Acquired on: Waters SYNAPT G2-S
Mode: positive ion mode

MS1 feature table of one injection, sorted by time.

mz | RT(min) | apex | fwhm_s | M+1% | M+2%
582.401 | 11.05 | 3.2e3 | 17 | 66 | -
261.131 | 11.05 | 1.3e3 | 246 | - | -
201.074 | 11.05 | 1.2e3 | 218 | - | -
498.901 | 11.05 | 6.5e2 | 136 | - | -
350.266 | 11.05 | 5.6e2 | 48 | - | -
114.092 | 11.05 | 5.3e2 | 73 | - | -
650.842 | 11.05 | 5.3e2 | 25 | - | -
691.491 | 11.05 | 4.2e2 | 80 | - | -
771.615 | 11.05 | 3.8e2 | 48 | - | -
227.127 | 11.05 | 3.3e2 | 81 | - | -
301.162 | 11.13 | 1.3e3 | 125 | - | -
110.072 | 11.13 | 8.2e2 | 65 | - | -
255.120 | 11.13 | 6.7e2 | 246 | - | -
702.863 | 11.13 | 6.4e2 | 101 | - | -
178.123 | 11.13 | 5.8e2 | 72 | - | -
333.335 | 11.13 | 5.0e2 | 88 | - | -
780.143 | 11.13 | 4.5e2 | 48 | - | -
150.978 | 11.13 | 4.5e2 | 189 | - | -
771.606 | 11.13 | 4.3e2 | 48 | - | -
289.069 | 11.13 | 4.2e2 | 161 | - | -
788.586 | 11.13 | 3.9e2 | 28 | - | -
361.243 | 11.13 | 3.4e2 | 48 | - | -
163.123 | 11.13 | 3.4e2 | 108 | - | -
354.895 | 11.13 | 3.3e2 | 56 | - | -
133.076 | 11.13 | 3.1e2 | 78 | - | -
383.319 | 11.13 | 2.6e2 | 32 | - | -
269.135 | 11.13 | 2.0e2 | 36 | - | -
179.065 | 11.19 | 1.1e3 | 150 | - | -
215.089 | 11.19 | 8.4e2 | 206 | - | -
305.157 | 11.19 | 7.6e2 | 32 | - | -
786.822 | 11.19 | 6.1e2 | 72 | - | -
174.083 | 11.19 | 5.9e2 | 226 | - | -
164.119 | 11.19 | 5.6e2 | 141 | - | -
189.052 | 11.19 | 4.2e2 | 52 | - | -
401.143 | 11.19 | 3.3e2 | 88 | - | -
221.075 | 11.19 | 3.2e2 | 40 | - | -
750.788 | 11.19 | 2.6e2 | 48 | - | -
317.121 | 11.27 | 2.3e3 | 246 | - | -
216.128 | 11.27 | 6.6e2 | 130 | - | -
787.593 | 11.27 | 5.1e2 | 36 | - | -
691.505 | 11.27 | 3.8e2 | 17 | - | -
218.919 | 11.27 | 2.8e2 | 49 | - | -
271.151 | 11.33 | 1.3e3 | 169 | - | -
761.574 | 11.33 | 6.0e2 | 45 | 56 | -
708.804 | 11.33 | 5.0e2 | 53 | - | -
150.092 | 11.33 | 4.7e2 | 23 | - | -
776.793 | 11.33 | 4.5e2 | 65 | - | -
770.850 | 11.33 | 4.0e2 | 105 | - | -
259.152 | 11.33 | 3.8e2 | 69 | - | -
302.077 | 11.33 | 3.4e2 | 33 | - | -
844.783 | 11.33 | 3.2e2 | 28 | - | -
204.124 | 11.33 | 3.0e2 | 44 | - | -
172.112 | 11.33 | 2.8e2 | 80 | - | -
611.424 | 11.39 | 2.3e3 | 20 | - | -
608.945 | 11.39 | 1.7e3 | 15 | - | -
361.147 | 11.39 | 1.7e3 | 141 | - | -
329.228 | 11.39 | 5.6e2 | 32 | - | -
303.105 | 11.39 | 5.0e2 | 48 | - | -
556.857 | 11.39 | 3.0e2 | 33 | - | -
188.118 | 11.39 | 2.7e2 | 20 | - | -
331.209 | 11.47 | 9.7e2 | 113 | - | -
283.224 | 11.47 | 4.8e2 | 169 | - | -
350.252 | 11.47 | 4.2e2 | 40 | - | -
270.978 | 11.47 | 4.1e2 | 110 | - | -
761.592 | 11.47 | 4.1e2 | 52 | - | -
429.319 | 11.47 | 3.9e2 | 116 | - | -
244.924 | 11.47 | 3.8e2 | 81 | - | -
167.093 | 11.47 | 3.4e2 | 28 | - | -
291.158 | 11.47 | 3.3e2 | 53 | - | -
299.182 | 11.47 | 3.1e2 | 33 | - | -
844.774 | 11.47 | 2.5e2 | 49 | - | -
367.153 | 11.52 | 1.3e3 | 21 | - | -
218.108 | 11.52 | 8.3e2 | 218 | - | -
471.288 | 11.52 | 5.6e2 | 16 | - | -
193.133 | 11.52 | 5.3e2 | 219 | - | -
293.174 | 11.52 | 4.3e2 | 48 | - | -
327.251 | 11.52 | 3.4e2 | 60 | - | -
256.263 | 11.52 | 3.2e2 | 16 | - | -
435.169 | 11.52 | 2.9e2 | 21 | - | -
505.167 | 11.52 | 2.5e2 | 33 | - | -
469.387 | 11.60 | 1.4e3 | 16 | - | -
111.092 | 11.60 | 8.6e2 | 223 | - | -
383.126 | 11.60 | 6.7e2 | 20 | - | -
455.311 | 11.60 | 4.3e2 | 28 | - | -
166.135 | 11.60 | 3.7e2 | 40 | - | -
100.077 | 11.60 | 3.1e2 | 41 | - | -
803.649 | 11.60 | 3.0e2 | 28 | - | -
640.444 | 11.66 | 2.0e3 | 12 | 56 | -
174.128 | 11.66 | 1.1e3 | 218 | - | -
637.964 | 11.66 | 9.2e2 | 12 | - | -
350.259 | 11.66 | 4.6e2 | 65 | - | -
343.174 | 11.66 | 4.3e2 | 210 | - | -
572.835 | 11.66 | 3.5e2 | 101 | - | -
167.081 | 11.66 | 3.3e2 | 36 | - | -
789.611 | 11.66 | 3.1e2 | 23 | - | -
380.899 | 11.66 | 3.1e2 | 68 | - | -
124.923 | 11.66 | 2.8e2 | 28 | - | -
464.860 | 11.66 | 2.5e2 | 56 | - | -
315.178 | 11.74 | 1.3e3 | 218 | - | -
831.682 | 11.74 | 5.2e2 | 109 | - | -
845.691 | 11.74 | 5.0e2 | 60 | - | -
320.863 | 11.74 | 3.6e2 | 36 | - | -
329.232 | 11.74 | 3.6e2 | 23 | - | -
258.140 | 11.74 | 3.5e2 | 28 | - | -
171.063 | 11.74 | 3.5e2 | 36 | - | -
557.092 | 11.74 | 3.3e2 | 23 | - | -
488.871 | 11.74 | 3.0e2 | 28 | - | -
277.105 | 11.80 | 4.9e2 | 182 | - | -
286.952 | 11.80 | 4.0e2 | 68 | - | -
399.249 | 11.80 | 3.4e2 | 48 | - | -
174.104 | 11.80 | 3.0e2 | 113 | - | -
747.548 | 11.80 | 2.9e2 | 16 | - | -
207.123 | 11.80 | 2.8e2 | 20 | - | -
154.099 | 11.80 | 2.6e2 | 61 | - | -
203.128 | 11.80 | 2.4e2 | 32 | - | -
127.087 | 11.80 | 2.2e2 | 28 | - | -
601.273 | 11.80 | 2.2e2 | 36 | - | -
158.097 | 11.86 | 1.5e3 | 230 | - | -
187.127 | 11.86 | 1.3e3 | 246 | - | -
289.125 | 11.86 | 7.0e2 | 68 | - | -
151.087 | 11.86 | 4.9e2 | 116 | - | -
705.521 | 11.86 | 4.3e2 | 60 | - | -
359.143 | 11.86 | 4.1e2 | 80 | - | -
665.300 | 11.86 | 2.6e2 | 28 | - | -
388.394 | 11.86 | 2.5e2 | 65 | - | -
245.100 | 11.93 | 1.2e3 | 231 | - | -
425.135 | 11.93 | 1.0e3 | 45 | 24 | -
441.108 | 11.93 | 1.0e3 | 33 | - | -
469.327 | 11.93 | 8.0e2 | 20 | 45 | -
463.873 | 11.93 | 4.2e2 | 48 | - | -
284.332 | 11.93 | 3.7e2 | 91 | - | -
349.184 | 11.93 | 3.3e2 | 28 | - | -
214.253 | 11.93 | 3.1e2 | 60 | - | -
207.099 | 11.93 | 2.5e2 | 41 | - | -
373.121 | 11.99 | 2.9e3 | 35 | 18 | 21
485.301 | 11.99 | 1.1e3 | 20 | - | -
137.108 | 11.99 | 9.5e2 | 161 | - | -
493.122 | 11.99 | 5.6e2 | 35 | - | -
251.126 | 11.99 | 4.4e2 | 63 | - | -
220.113 | 11.99 | 3.9e2 | 16 | - | -
509.095 | 11.99 | 3.6e2 | 56 | - | -
232.169 | 11.99 | 3.3e2 | 84 | - | -
285.200 | 11.99 | 3.3e2 | 28 | - | -
279.158 | 11.99 | 2.5e2 | 23 | - | -
537.254 | 11.99 | 2.2e2 | 33 | - | -
669.463 | 12.07 | 1.3e3 | 23 | - | -
139.124 | 12.07 | 5.0e2 | 181 | - | -
313.162 | 12.07 | 4.7e2 | 153 | - | -
445.167 | 12.07 | 4.1e2 | 80 | - | -
134.072 | 12.07 | 4.0e2 | 226 | - | -
413.324 | 12.07 | 3.8e2 | 20 | - | -
342.864 | 12.07 | 3.8e2 | 32 | - | -
329.156 | 12.07 | 3.4e2 | 73 | - | -
260.898 | 12.07 | 3.0e2 | 28 | - | -
375.214 | 12.13 | 1.6e3 | 238 | - | -
358.149 | 12.13 | 1.0e3 | 45 | - | -
389.095 | 12.13 | 9.6e2 | 40 | - | -
393.294 | 12.13 | 5.3e2 | 32 | - | -
229.105 | 12.13 | 4.7e2 | 193 | - | -
614.812 | 12.13 | 4.4e2 | 76 | - | -
333.150 | 12.13 | 3.7e2 | 40 | - | -
336.130 | 12.13 | 3.1e2 | 81 | - | -
677.445 | 12.13 | 3.0e2 | 28 | - | -
273.131 | 12.13 | 2.9e2 | 33 | - | -
149.024 | 12.13 | 2.9e2 | 40 | - | -
377.179 | 12.13 | 2.4e2 | 65 | - | -
327.178 | 12.13 | 2.1e2 | 25 | - | -
381.109 | 12.21 | 8.4e2 | 178 | - | -
377.120 | 12.21 | 6.6e2 | 121 | - | -
226.159 | 12.21 | 5.6e2 | 201 | - | -
435.167 | 12.21 | 3.7e2 | 93 | - | -
133.077 | 12.21 | 3.4e2 | 108 | - | -
181.096 | 12.21 | 3.4e2 | 68 | - | -
190.134 | 12.21 | 3.3e2 | 61 | - | -
691.494 | 12.21 | 3.1e2 | 53 | - | -
313.214 | 12.21 | 3.0e2 | 53 | - | -
386.841 | 12.21 | 2.7e2 | 35 | - | -
556.859 | 12.21 | 2.3e2 | 25 | - | -
415.107 | 12.21 | 2.2e2 | 36 | - | -
273.167 | 12.27 | 3.1e3 | 235 | - | -
355.151 | 12.27 | 7.6e2 | 23 | - | -
285.131 | 12.27 | 6.3e2 | 235 | - | -
817.666 | 12.27 | 5.9e2 | 213 | - | -
184.891 | 12.27 | 5.6e2 | 40 | - | -
371.127 | 12.27 | 5.5e2 | 23 | - | -
191.129 | 12.27 | 4.3e2 | 65 | - | -
437.206 | 12.27 | 3.3e2 | 133 | - | -
638.215 | 12.32 | 1.7e3 | 12 | - | -
123.092 | 12.32 | 1.6e3 | 223 | - | -
353.207 | 12.32 | 3.9e2 | 92 | - | -
329.207 | 12.32 | 3.6e2 | 32 | - | -
262.180 | 12.32 | 3.5e2 | 76 | - | -
194.129 | 12.32 | 3.3e2 | 20 | - | -
167.119 | 12.32 | 3.0e2 | 121 | - | -
231.098 | 12.32 | 2.3e2 | 45 | - | -
122.072 | 12.32 | 2.2e2 | 28 | - | -
171.150 | 12.40 | 1.9e3 | 255 | 10 | -
136.113 | 12.40 | 1.0e3 | 239 | - | -
201.112 | 12.40 | 5.1e2 | 105 | - | -
136.088 | 12.40 | 5.1e2 | 250 | - | -
